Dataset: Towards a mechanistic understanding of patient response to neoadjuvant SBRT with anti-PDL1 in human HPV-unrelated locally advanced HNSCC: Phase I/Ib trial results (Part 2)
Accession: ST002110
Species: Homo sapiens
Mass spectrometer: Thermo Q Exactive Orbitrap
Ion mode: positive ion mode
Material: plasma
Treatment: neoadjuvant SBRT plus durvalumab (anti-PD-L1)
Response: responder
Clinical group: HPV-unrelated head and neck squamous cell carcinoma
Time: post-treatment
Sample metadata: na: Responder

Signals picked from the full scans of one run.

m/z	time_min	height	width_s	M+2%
98.060	1.05	6.2e4	32	-
102.508	1.05	4.8e4	14	-
157.122	1.05	3.2e4	4	-
79.042	1.05	3.7e5	24	-
488.960	1.05	9.0e4	22	-
243.027	1.05	5.5e4	7	-
87.044	1.05	5.2e4	52	-
176.055	1.05	4.8e4	13	-
132.048	1.05	3.8e4	27	-
301.141	1.05	3.7e4	7	-
136.062	1.05	3.2e4	3	-
123.080	1.05	2.9e4	3	-
359.007	1.05	2.9e4	4	-
124.978	1.06	3.8e4	8	-
99.080	1.07	3.0e4	8	-
198.052	1.07	5.6e4	11	-
154.050	1.07	4.8e4	6	-
153.066	1.08	3.2e5	11	-
181.026	1.08	1.6e5	8	-
119.957	1.08	6.5e4	51	-
127.075	1.08	6.0e4	3	-
162.058	1.08	5.6e4	11	-
160.097	1.08	4.4e4	25	-
120.965	1.08	3.3e4	2	-
218.138	1.10	2.7e5	5	-
112.520	1.10	1.6e5	30	-
132.035	1.10	6.2e4	13	-
143.959	1.11	3.4e5	55	-
130.008	1.11	2.8e5	47	-
349.007	1.11	2.1e5	56	-
201.008	1.11	1.5e5	18	-
378.040	1.11	1.4e5	24	-
370.023	1.11	1.3e5	35	-
489.958	1.11	1.2e5	21	-
351.019	1.11	9.8e4	5	-
393.001	1.11	8.7e4	31	-
128.019	1.11	4.8e4	47	-
198.017	1.11	4.6e4	18	-
136.925	1.11	4.3e4	48	-
486.961	1.11	3.8e4	6	-
134.045	1.11	3.2e4	6	-
124.039	1.11	2.7e4	3	-
87.092	1.12	2.6e5	40	-
133.930	1.12	1.5e5	55	-
199.001	1.12	1.1e5	46	-
144.138	1.12	1.1e5	23	-
143.118	1.12	1.1e5	22	-
145.134	1.12	1.1e5	22	-
162.149	1.12	8.3e4	20	-
388.046	1.12	7.4e4	30	-
493.995	1.12	6.1e4	26	-
142.123	1.12	5.5e4	23	-
139.018	1.12	5.2e4	26	-
146.081	1.12	4.9e4	14	-
445.969	1.12	4.3e4	9	-
325.880	1.12	4.2e4	5	-
208.039	1.12	3.3e4	2	-
326.937	1.12	3.2e4	5	-
161.064	1.12	2.9e4	3	-
85.028	1.12	2.9e4	5	-
94.065	1.12	2.7e4	6	-
122.547	1.12	1.0e5	8	-
138.480	1.12	5.2e4	33	-
170.949	1.12	3.8e4	3	-
193.999	1.12	3.5e4	12	-
716.022	1.12	3.2e4	2	-
70.013	1.12	3.2e4	4	-
118.527	1.12	3.2e4	4	-
138.055	1.12	3.1e4	10	-
324.001	1.12	3.0e4	3	-
185.114	1.13	3.6e4	8	-
237.020	1.13	2.9e4	1	-
202.973	1.13	2.8e4	4	-
79.498	1.13	1.0e5	50	-
101.011	1.13	6.2e4	14	-
241.216	1.13	3.0e4	6	-
119.014	1.14	3.4e4	3	-
75.935	1.14	3.3e4	9	-
174.012	1.14	2.9e4	2	-
127.972	1.15	7.6e4	51	-
214.938	1.15	3.7e4	3	-
490.957	1.15	2.9e4	7	-
184.018	1.15	2.5e4	1	-
336.018	1.16	4.8e4	33	-
176.128	1.16	3.5e4	8	-
126.091	1.16	3.2e4	7	-
187.931	1.16	3.6e4	14	-
157.097	1.16	3.3e4	3	-
242.034	1.17	6.1e4	18	-
87.080	1.17	3.7e4	14	-
339.011	1.17	2.8e4	3	-
484.979	1.18	4.2e4	15	-
486.961	1.18	3.5e4	1	-
369.024	1.18	1.6e5	32	-
128.107	1.18	5.3e4	27	-
509.990	1.18	4.5e4	20	-
520.956	1.18	4.2e4	10	-
145.960	1.18	4.0e4	42	-
143.931	1.18	3.9e4	18	-
159.084	1.18	3.8e4	21	-
127.087	1.18	3.2e4	5	-
153.127	1.18	3.1e4	6	-
185.128	1.18	3.1e4	8	-
144.024	1.18	2.7e4	7	-
171.138	1.18	2.6e4	2	-
223.096	1.19	3.5e4	2	-
125.107	1.20	1.8e5	23	-
100.014	1.20	1.4e5	53	-
199.999	1.20	1.1e5	47	-
102.013	1.20	1.1e5	47	-
397.071	1.20	7.2e4	19	-
127.075	1.20	5.4e4	6	-
127.039	1.20	4.4e4	33	-
160.076	1.20	3.7e4	3	-
508.993	1.20	3.6e4	11	-
199.180	1.20	3.4e4	7	-
99.080	1.20	3.3e4	14	-
166.004	1.20	3.2e4	4	-
166.999	1.20	3.0e4	2	-
330.916	1.20	2.9e4	3	-
209.092	1.20	2.8e4	3	-
196.928	1.20	2.7e4	8	-
252.071	1.20	8.2e4	9	-
99.014	1.20	5.2e4	16	-
172.018	1.20	4.5e4	42	-
195.088	1.20	3.0e4	5	-
85.078	1.20	2.6e4	2	-
69.994	1.21	3.7e4	26	-
335.018	1.22	5.5e4	40	-
155.993	1.22	5.3e4	17	-
139.087	1.22	4.0e4	8	-
136.062	1.22	4.0e4	18	-
146.081	1.22	3.2e4	2	-
187.981	1.22	3.2e4	4	-
214.939	1.22	3.2e4	5	-
155.070	1.22	2.7e4	1	-
120.965	1.23	2.8e4	2	-
123.080	1.23	2.6e4	5	-
224.076	1.23	9.6e4	10	-
99.014	1.23	6.3e4	2	-
235.169	1.23	3.1e4	7	-
241.216	1.23	3.1e4	9	-
113.518	1.24	3.1e4	7	-
101.096	1.24	3.0e4	5	-
127.075	1.24	4.8e4	3	-
234.956	1.24	3.7e4	27	-
139.112	1.26	3.3e4	3	-
91.050	1.26	2.9e4	3	-
128.118	1.27	5.1e4	32	-
209.153	1.27	3.1e4	3	-
293.911	1.27	2.8e4	5	-
102.066	1.29	3.8e4	27	-
118.527	1.29	3.2e4	6	-
113.107	1.29	2.9e4	4	-
142.098	1.29	2.9e4	3	-
176.013	1.29	1.2e5	47	-
193.965	1.29	1.1e5	50	-
119.081	1.29	7.5e4	14	-
100.087	1.29	5.0e4	35	-
124.097	1.29	4.2e4	33	-
160.986	1.29	3.9e4	12	-
153.938	1.29	3.7e4	4	-
335.909	1.29	3.5e4	7	-
352.046	1.29	3.5e4	18	-
306.917	1.29	3.3e4	7	-
166.004	1.29	3.1e4	2	-
345.018	1.29	3.1e4	4	-
208.039	1.29	3.0e4	2	-
247.144	1.29	2.8e4	3	-
153.033	1.29	2.7e4	2	-
157.122	1.29	2.6e4	5	-
159.006	1.29	2.5e4	4	-
237.020	1.29	2.5e4	3	-
151.941	1.30	1.6e5	52	-
126.103	1.30	1.1e5	14	-
140.962	1.30	7.6e4	55	-
119.014	1.30	4.2e4	5	-
486.960	1.30	3.9e4	17	-
163.970	1.30	3.2e4	10	-
294.883	1.30	3.0e4	6	-
520.956	1.30	2.7e4	3	-
343.016	1.30	2.4e4	4	-
75.055	1.30	2.4e5	50	-
152.939	1.30	2.0e5	51	-
163.965	1.30	1.4e5	51	-
99.055	1.30	8.3e4	38	-
117.066	1.30	4.8e4	50	-
237.945	1.30	4.6e4	43	-
140.082	1.30	4.5e4	33	-
124.977	1.30	4.2e4	26	-
133.530	1.30	3.7e4	9	-
133.097	1.30	3.4e4	4	-
291.950	1.30	3.2e4	10	-
195.138	1.30	2.9e4	6	-
508.992	1.30	2.8e4	2	-
213.185	1.30	2.6e4	5	-
161.970	1.31	3.3e5	51	-
133.975	1.31	1.8e5	51	-
101.509	1.31	1.3e5	54	-
155.933	1.31	3.5e4	7	-
116.082	1.31	3.2e4	6	-
187.981	1.31	2.8e4	6	-
173.117	1.31	2.7e4	4	-
88.503	1.31	9.0e4	45	-
70.029	1.31	4.8e4	14	-
285.908	1.31	2.7e4	9	-
79.997	1.32	2.4e4	3	-
99.014	1.33	7.4e4	5	-
180.950	1.34	3.3e4	6	-
91.050	1.34	3.1e4	2	-
142.123	1.34	2.5e4	4	-
98.071	1.34	8.5e4	40	-
103.087	1.34	6.1e4	45	-
149.953	1.35	1.1e5	15	-
359.007	1.35	3.8e4	20	-
173.984	1.35	3.3e4	10	-
86.084	1.35	3.0e4	15	-
289.980	1.35	2.8e4	6	-
159.006	1.35	2.7e4	3	-
134.045	1.35	2.5e4	6	-
144.024	1.35	2.3e4	3	-
214.939	1.36	3.0e4	6	-
167.070	1.36	2.2e4	3	-
113.518	1.36	2.3e4	3	-
99.014	1.37	6.9e4	3	-
116.972	1.37	4.0e5	52	-
134.928	1.37	1.3e5	52	-
149.940	1.37	9.2e4	35	-
250.941	1.37	5.9e4	31	-
153.998	1.37	5.7e4	12	-
111.092	1.37	5.4e4	37	-
182.947	1.37	3.5e4	6	-
88.004	1.37	3.4e4	3	-
293.910	1.37	2.8e4	5	-
151.075	1.37	2.2e4	4	-
148.018	1.38	1.9e5	45	-
143.997	1.38	1.0e5	35	-
148.977	1.38	1.0e5	35	-
135.970	1.38	8.7e4	50	-
194.975	1.38	7.2e4	16	-
292.887	1.38	6.8e4	39	-
154.936	1.38	6.7e4	50	-
167.963	1.38	4.9e4	15	-
153.948	1.38	4.2e4	15	-
139.963	1.38	4.2e4	33	-
326.937	1.38	3.8e4	2	-
310.898	1.38	3.4e4	13	-
125.060	1.38	3.2e4	4	-
199.180	1.38	2.9e4	4	-
168.123	1.38	2.6e4	4	-
122.096	1.38	2.4e4	3	-
484.979	1.40	2.9e4	9	-
109.515	1.40	1.3e5	51	-
138.986	1.41	7.8e4	22	-
124.039	1.41	3.0e4	8	-
181.122	1.41	2.8e4	5	-
142.961	1.41	2.4e4	2	-
127.075	1.42	6.5e4	6	-
209.153	1.42	2.2e4	3	-
155.993	1.42	5.8e4	14	-
236.947	1.42	4.0e4	23	-
241.216	1.42	2.7e4	5	-
117.970	1.43	3.2e5	51	-
120.024	1.43	2.8e5	47	-
162.998	1.43	1.5e5	18	-
130.966	1.43	1.2e5	40	-
190.993	1.43	1.0e5	18	-
131.930	1.43	9.1e4	38	-
167.977	1.43	6.2e4	24	-
101.096	1.43	3.2e4	3	-
127.087	1.43	2.9e4	8	-
157.122	1.43	2.8e4	3	-
227.200	1.43	2.7e4	7	-
195.087	1.43	2.3e4	3	-
141.979	1.43	4.9e4	5	-
87.080	1.43	3.5e4	31	-
358.996	1.43	3.2e4	3	-
176.983	1.43	3.1e4	10	-
114.967	1.43	2.5e4	5	-
195.138	1.43	2.4e4	5	-
99.014	1.44	6.5e4	3	-
157.974	1.44	3.5e4	30	-
118.967	1.46	1.9e5	53	-
103.095	1.46	7.4e4	16	-
193.989	1.46	3.5e4	14	-
137.079	1.46	3.5e4	15	-
73.065	1.46	3.4e4	29	-
166.004	1.46	3.2e4	8	-
176.128	1.46	3.0e4	10	-
237.020	1.46	2.9e4	2	-
294.882	1.46	2.6e4	3	-
110.060	1.46	2.5e4	2	-
159.969	1.46	3.1e5	35	-
171.959	1.46	5.4e4	21	-
303.921	1.46	4.6e4	48	-
139.018	1.46	4.0e4	19	-
197.992	1.46	3.6e4	20	-
170.961	1.46	3.6e4	11	-
114.971	1.46	3.6e4	27	-
138.055	1.46	3.4e4	14	-
223.096	1.46	3.3e4	12	-
123.080	1.46	3.0e4	3	-
181.122	1.46	2.9e4	4	-
235.169	1.46	2.7e4	10	-
162.112	1.46	2.6e4	5	-
132.035	1.47	5.3e4	4	-
94.065	1.47	3.1e4	8	-
190.979	1.48	2.0e5	16	-
69.994	1.48	3.2e4	11	-
192.976	1.48	1.0e5	16	-
99.014	1.48	6.9e4	1	-
151.950	1.48	6.4e4	16	-
199.169	1.49	4.2e4	44	-
173.983	1.49	3.0e4	4	-
292.913	1.49	2.5e4	2	-
158.972	1.49	7.8e4	45	-
118.978	1.49	7.0e4	53	-
172.152	1.49	3.0e4	9	-
326.936	1.49	2.9e4	4	-
270.899	1.49	2.8e4	8	-
202.996	1.49	2.6e4	4	-
112.520	1.50	1.4e5	10	-
209.092	1.50	9.3e4	8	-
159.113	1.50	4.1e4	12	-
224.039	1.50	2.6e4	3	-
72.044	1.51	4.0e4	13	-
100.087	1.51	3.7e4	11	-
268.011	1.51	3.3e4	3	-
195.087	1.51	2.4e4	4	-
97.514	1.52	7.3e4	37	-
198.978	1.52	2.7e4	1	-
326.880	1.52	2.6e4	2	-
125.107	1.53	1.5e5	17	-
99.014	1.53	6.4e4	4	-
111.968	1.53	5.7e4	39	-
229.055	1.53	4.9e4	13	-
131.049	1.53	3.6e4	7	-
86.096	1.53	2.5e5	14	-
162.149	1.53	7.6e4	11	-
145.134	1.53	7.4e4	14	-
115.954	1.53	7.3e4	39	-
103.054	1.53	5.0e4	7	-
160.133	1.53	4.7e4	14	-
118.065	1.53	4.5e4	25	-
127.123	1.53	4.5e4	14	-
269.009	1.53	4.1e4	8	-
97.040	1.53	3.9e4	32	-
92.071	1.53	3.5e4	16	-
170.949	1.53	3.4e4	22	-
102.508	1.53	3.4e4	16	-
159.102	1.53	3.0e4	3	-
291.950	1.53	3.0e4	4	-
153.127	1.53	2.8e4	4	-
187.133	1.53	2.7e4	2	-
85.028	1.53	2.4e4	4	-
132.035	1.54	5.7e4	5	-
141.102	1.54	4.4e4	17	-
201.972	1.54	4.3e4	41	-
99.080	1.54	3.3e4	11	-
293.911	1.54	3.3e4	11	-
297.897	1.54	3.1e4	13	-
151.075	1.54	2.7e4	5	-
104.107	1.55	2.7e5	15	-
131.974	1.55	2.6e5	38	-
141.979	1.55	4.4e4	3	-
351.020	1.55	4.4e4	11	-
266.086	1.55	4.3e4	11	-
130.123	1.55	3.5e4	16	-
321.884	1.55	3.4e4	16	-
310.898	1.55	3.3e4	9	-
77.999	1.55	3.2e4	19	-
227.200	1.55	2.8e4	3	-
250.075	1.55	2.8e4	7	-
223.080	1.55	2.6e4	6	-
129.091	1.55	2.4e4	3	-
252.071	1.55	2.2e5	18	-
182.029	1.55	2.2e5	16	-
145.954	1.55	1.4e5	54	-
144.138	1.55	9.5e4	13	-
117.102	1.55	7.2e4	16	-
171.138	1.55	3.1e4	10	-
114.964	1.55	3.1e4	15	-
120.965	1.55	3.1e4	22	-
129.052	1.55	2.6e4	4	-
210.024	1.56	9.7e4	18	-
235.169	1.56	3.1e4	5	-
195.138	1.56	2.9e4	4	-
123.080	1.56	2.8e4	6	-
159.076	1.56	2.6e4	2	-
98.096	1.56	2.6e4	5	-
224.076	1.56	2.9e5	11	-
114.066	1.56	3.9e4	6	-
187.931	1.56	3.7e4	3	-
177.087	1.56	3.5e4	11	-
215.010	1.56	3.0e4	4	-
81.017	1.56	2.5e4	2	-
198.978	1.56	2.3e4	2	-
222.080	1.58	3.1e4	10	-
208.039	1.58	2.9e4	4	-
81.520	1.58	2.8e4	2	-
